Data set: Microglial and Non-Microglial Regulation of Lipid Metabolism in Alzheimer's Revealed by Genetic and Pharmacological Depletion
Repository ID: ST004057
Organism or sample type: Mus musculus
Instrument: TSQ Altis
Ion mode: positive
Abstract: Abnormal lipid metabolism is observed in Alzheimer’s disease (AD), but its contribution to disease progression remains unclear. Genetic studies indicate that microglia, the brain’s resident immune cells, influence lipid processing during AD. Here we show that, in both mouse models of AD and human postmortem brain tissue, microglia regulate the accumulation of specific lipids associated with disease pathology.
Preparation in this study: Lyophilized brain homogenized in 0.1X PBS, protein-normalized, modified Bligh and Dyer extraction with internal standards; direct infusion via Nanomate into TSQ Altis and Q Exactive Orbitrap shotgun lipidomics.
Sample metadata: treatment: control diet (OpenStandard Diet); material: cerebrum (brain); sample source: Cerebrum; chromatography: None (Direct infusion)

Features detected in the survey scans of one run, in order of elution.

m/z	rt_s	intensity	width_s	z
500.4	3	2.8e5	8	-
595.5	4	3.4e5	4	-
944.6	4	2.0e5	4	-
900.9	4	1.9e5	4	-
973.5	4	1.9e5	4	-
897.1	4	1.7e5	5	-
554.0	4	1.4e5	7	-
917.2	4	1.4e5	4	-
510.8	5	4.0e5	7	-
891.5	5	2.1e5	7	-
621.0	5	1.7e5	7	-
978.1	5	1.5e5	4	-
932.3	5	1.4e5	4	-
977.3	5	1.4e5	4	-
683.9	6	3.0e5	8	-
975.5	6	1.9e5	4	-
760.6	7	8.1e6	4	1
674.4	7	4.1e6	21	1
571.8	10	1.4e5	7	-
558.9	12	1.4e5	14	-
971.9	15	1.6e5	8	-
878.6	16	3.2e5	7	1
877.8	16	1.8e5	6	-
536.3	18	2.3e5	4	-
537.2	18	1.8e5	22	-
618.5	19	5.5e5	4	1
864.6	19	1.9e5	6	-
601.4	20	6.5e5	4	-
600.4	20	3.3e5	6	-
560.4	21	2.4e5	5	-
690.5	21	1.5e5	287	-
560.6	22	1.6e5	41	-
686.1	22	1.5e5	9	-
698.3	23	3.5e5	7	-
871.5	24	2.8e5	4	1
884.6	25	3.1e5	6	1
749.5	27	5.6e5	4	-
887.7	27	3.1e5	6	-
660.5	28	2.1e5	279	-
823.6	29	2.7e5	5	-
523.0	29	1.8e5	14	-
553.3	30	6.5e5	5	1
745.5	30	2.3e5	287	-
826.0	30	2.0e5	10	-
946.8	30	1.6e5	4	1
845.6	31	1.7e5	13	-
877.6	32	2.9e5	4	-
556.8	32	1.6e5	37	-
752.0	34	1.9e5	9	-
929.5	34	1.6e5	9	1
853.6	35	2.9e5	5	-
855.5	35	1.8e5	284	-
575.1	35	1.6e5	14	-
558.5	35	1.5e5	40	-
687.1	36	1.4e5	12	-
654.4	37	3.2e5	4	-
712.5	37	1.8e5	15	-
586.2	37	1.7e5	9	-
935.2	37	1.5e5	6	-
942.7	38	2.2e5	4	1
891.5	38	1.7e5	28	-
605.5	38	1.6e5	270	-
710.7	38	1.5e5	11	-
592.8	38	1.4e5	8	-
715.7	39	3.2e5	5	-
716.6	39	2.9e5	6	-
598.8	39	1.8e5	10	-
593.4	40	5.0e5	5	1
875.7	40	1.6e5	14	1
596.3	41	4.0e5	4	-
597.4	41	3.0e5	16	-
554.0	41	1.5e5	9	-
990.6	42	1.5e5	5	-
574.7	43	1.9e5	9	-
938.5	43	1.7e5	4	1
578.5	43	1.6e5	22	-
555.1	43	1.4e5	23	-
829.5	44	2.9e5	15	-
639.3	44	2.0e5	15	-
898.6	45	4.0e5	5	-
582.3	45	2.9e5	4	-
900.1	45	2.3e5	10	-
672.8	45	1.6e5	277	-
715.3	45	1.6e5	30	-
572.4	46	1.8e5	41	-
651.2	46	1.7e5	19	-
547.4	47	7.6e5	4	1
519.6	47	1.5e5	13	-
577.5	47	1.5e5	18	-
513.2	47	1.5e5	22	-
712.3	47	1.4e5	11	-
826.5	48	4.2e5	5	-
500.3	48	4.1e5	4	-
503.3	48	2.5e5	33	-
600.1	48	1.5e5	15	-
509.3	49	5.5e5	19	1
648.4	49	2.5e5	12	-
508.2	49	2.3e5	8	-
555.5	49	1.6e5	8	-
554.5	49	1.5e5	15	-
